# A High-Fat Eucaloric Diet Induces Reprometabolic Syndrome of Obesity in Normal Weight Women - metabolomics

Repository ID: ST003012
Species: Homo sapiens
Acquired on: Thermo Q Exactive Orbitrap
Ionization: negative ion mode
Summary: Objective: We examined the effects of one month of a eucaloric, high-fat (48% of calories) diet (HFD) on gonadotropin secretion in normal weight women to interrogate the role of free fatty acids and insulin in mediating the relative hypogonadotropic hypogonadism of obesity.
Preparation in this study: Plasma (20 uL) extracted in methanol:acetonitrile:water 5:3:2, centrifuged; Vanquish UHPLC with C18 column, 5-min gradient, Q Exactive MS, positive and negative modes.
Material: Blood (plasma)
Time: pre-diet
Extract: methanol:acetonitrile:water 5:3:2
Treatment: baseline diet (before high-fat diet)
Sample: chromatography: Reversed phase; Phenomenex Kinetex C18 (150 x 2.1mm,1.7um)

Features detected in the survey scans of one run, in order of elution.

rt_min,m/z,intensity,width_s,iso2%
3.76,687.579,1.3e5,6,-
3.76,219.088,1.2e5,4,-
3.76,190.062,1.1e5,17,-
3.76,137.071,9.8e4,4,-
3.76,611.384,9.1e4,2,-
3.76,168.077,8.8e4,3,-
3.76,160.087,8.7e4,7,-
3.76,220.084,8.1e4,6,-
3.76,192.088,8.0e4,7,-
3.76,231.088,7.5e4,3,-
3.76,258.100,7.4e4,5,-
3.76,862.434,7.3e4,2,-
3.76,139.061,6.6e4,3,-
3.76,142.943,6.5e4,2,-
3.76,846.439,6.5e4,2,-
3.76,151.070,9.6e4,6,-
3.76,124.058,8.3e4,4,-
3.77,792.578,2.4e5,6,-
3.77,698.514,7.1e4,2,-
3.77,84.725,6.7e4,3,-
3.77,87.951,6.6e4,2,-
3.77,738.509,4.2e5,4,-
3.77,716.525,3.4e5,4,-
3.77,722.514,3.1e5,4,-
3.77,816.578,2.3e5,5,-
3.77,818.592,1.9e5,5,-
3.77,82.947,6.5e4,3,-
3.77,842.592,6.2e4,4,-
3.78,256.846,3.5e5,3,-
3.78,351.203,2.5e5,2,-
3.78,201.906,1.0e5,2,-
3.78,164.034,9.1e4,2,-
3.78,257.847,7.6e4,3,-
3.78,403.325,6.4e4,2,-
3.78,174.886,5.4e4,10,-
3.79,802.561,4.0e5,4,-
3.79,285.083,3.9e5,4,-
3.79,524.279,2.9e5,4,-
3.79,850.562,1.1e5,3,-
3.79,828.577,1.0e5,3,-
3.79,858.528,1.0e5,4,-
3.79,102.955,9.6e4,4,-
3.79,252.904,7.8e4,2,-
3.79,830.496,7.0e4,2,-
3.79,274.886,6.5e4,2,-
3.79,185.915,6.2e4,2,-
3.79,857.676,5.8e4,3,-
3.79,814.502,5.2e4,2,-
3.79,826.561,5.2e4,3,-
3.79,248.961,2.9e5,2,-
3.79,180.972,2.8e5,2,-
3.79,804.577,2.4e5,4,-
3.79,173.056,2.4e5,1,-
3.79,262.976,1.6e5,2,-
3.79,145.923,1.5e5,4,-
3.79,316.948,1.0e5,1,-
3.79,330.964,9.7e4,2,-
3.79,102.018,9.1e4,3,-
3.79,154.995,8.0e4,1,-
3.79,129.975,7.7e4,3,-
3.79,142.928,5.9e4,4,-
3.80,71.012,2.4e5,21,-
3.80,101.932,2.4e5,4,-
3.80,128.958,2.2e5,3,-
3.80,564.331,2.1e5,3,-
3.80,342.000,1.7e5,2,-
3.80,194.988,1.5e5,4,-
3.80,387.115,1.4e5,2,-
3.80,98.938,1.0e5,4,-
3.80,341.109,6.5e4,3,-
3.80,102.931,6.3e4,4,-
3.80,130.050,6.2e4,2,-
3.80,167.020,4.8e4,3,-
3.80,202.046,4.5e4,1,-
3.80,832.514,3.8e5,4,-
3.80,747.567,2.3e5,4,-
3.80,634.335,1.3e5,3,-
3.80,461.965,1.0e5,1,-
3.80,506.325,1.0e5,3,-
3.80,517.245,9.7e4,2,-
3.80,636.350,9.7e4,3,-
3.80,525.282,9.3e4,4,-
3.80,480.311,7.7e4,4,-
3.80,167.996,7.3e4,2,-
3.80,241.145,6.5e4,5,-
3.80,648.351,6.5e4,4,-
3.80,203.082,5.7e4,2,-
3.80,117.054,5.6e4,10,-
3.80,131.070,5.4e4,19,-
3.80,656.319,5.3e4,2,-
3.80,401.131,4.8e4,3,-
3.81,348.001,4.2e5,3,-
3.81,810.530,3.2e5,4,13
3.81,172.997,2.3e5,2,-
3.81,155.990,2.0e5,2,-
3.81,348.998,2.0e5,3,-
3.81,476.279,1.9e5,3,-
3.81,808.514,1.8e5,4,-
3.81,478.295,1.6e5,4,-
3.81,882.530,1.5e5,3,33
3.81,856.512,1.1e5,3,-
3.81,806.499,7.4e4,3,-
3.81,538.316,7.2e4,3,-
3.81,92.727,7.1e4,4,-
3.81,666.400,6.3e4,5,-
3.81,652.385,6.3e4,3,-
3.81,640.294,6.1e4,7,-
3.81,368.985,5.9e4,2,-
3.81,786.530,5.3e4,3,-
3.81,784.514,4.5e4,3,-
3.81,782.499,4.2e4,3,-
3.81,760.514,3.6e4,1,-
3.81,221.121,1.3e5,17,-
3.81,650.367,6.6e4,4,-
3.81,306.077,6.4e4,1,-
3.81,850.525,6.4e4,3,-
3.81,164.071,6.0e4,2,-
3.81,146.024,5.8e4,20,-
3.81,160.024,4.5e4,3,-
3.81,138.970,4.0e4,5,-
3.81,93.000,3.6e4,3,-
3.81,680.415,3.5e4,2,-
3.81,189.058,2.8e4,4,-
3.82,142.974,1.7e5,4,-
3.82,578.347,1.4e5,3,-
3.82,143.070,8.3e4,20,-
3.82,241.092,7.6e4,5,-
3.82,351.998,7.2e4,4,-
3.82,528.310,4.8e4,3,-
3.82,99.007,4.5e4,19,-
3.82,239.078,4.0e5,14,-
3.82,272.884,2.8e5,3,-
3.82,192.911,2.4e5,5,-
3.82,761.583,2.0e5,2,-
3.82,156.990,1.9e5,3,-
3.82,115.039,1.8e5,30,-
3.82,156.944,1.3e5,5,-
3.82,165.018,1.2e5,7,-
3.82,215.009,1.0e5,15,-
3.82,638.278,8.0e4,5,-
3.82,198.931,7.4e4,9,-
3.82,273.883,7.0e4,3,-
3.82,137.023,6.9e4,7,-
3.82,115.002,6.3e4,9,-
3.82,552.332,5.9e4,5,-
3.82,209.004,5.4e4,3,-
3.82,288.948,5.1e4,8,-
3.82,217.046,5.0e4,4,-
3.82,171.047,4.9e4,14,-
3.82,171.138,4.6e4,27,-
3.82,299.045,3.9e4,3,-
3.82,316.891,2.9e4,3,-
3.83,117.018,1.8e5,5,-
3.83,171.019,5.3e4,5,-
3.83,176.895,4.5e4,7,-
3.83,208.934,4.0e4,2,-
3.84,112.986,4.7e4,1,-
3.84,213.085,4.2e4,2,-
3.84,201.113,4.2e4,3,-
3.84,203.030,4.1e4,8,-
3.84,180.066,3.2e4,2,-
3.85,88.039,8.3e4,5,-
3.85,344.006,1.1e5,8,-
3.85,145.061,9.8e4,4,-
3.85,622.335,4.2e4,5,-
3.85,240.077,3.8e4,4,-
3.86,171.102,7.6e4,13,-
3.86,146.046,6.4e4,8,-
3.86,119.932,4.6e4,4,-
3.86,255.100,4.2e4,17,-
3.86,299.045,4.2e4,8,-
3.86,187.081,4.0e4,4,-
3.86,108.038,3.9e4,15,-
3.86,162.030,3.3e4,7,-
3.86,195.067,3.3e4,1,-
3.87,131.081,2.3e5,8,-
3.87,201.135,1.0e5,5,-
3.87,136.990,6.4e4,18,-
3.87,156.004,5.4e4,17,-
3.87,149.071,5.0e4,21,-
3.87,200.057,4.8e4,24,-
3.87,227.201,4.5e4,4,-
3.87,215.093,4.3e4,2,-
3.87,205.966,4.3e4,4,-
3.87,236.977,3.8e4,3,-
3.87,241.085,3.7e4,18,-
3.87,389.310,3.8e5,6,-
3.87,221.958,3.1e5,13,-
3.87,299.099,1.9e5,9,-
3.87,103.002,1.7e5,5,-
3.87,271.941,1.6e5,9,-
3.87,156.000,1.1e5,21,-
3.87,612.262,1.1e5,6,-
3.87,281.249,1.0e5,9,-
3.87,105.018,8.2e4,11,-
3.87,172.070,6.8e4,9,-
3.87,452.279,6.8e4,6,-
3.87,160.070,6.4e4,13,-
3.87,142.943,6.3e4,15,-
3.87,134.059,6.2e4,8,-
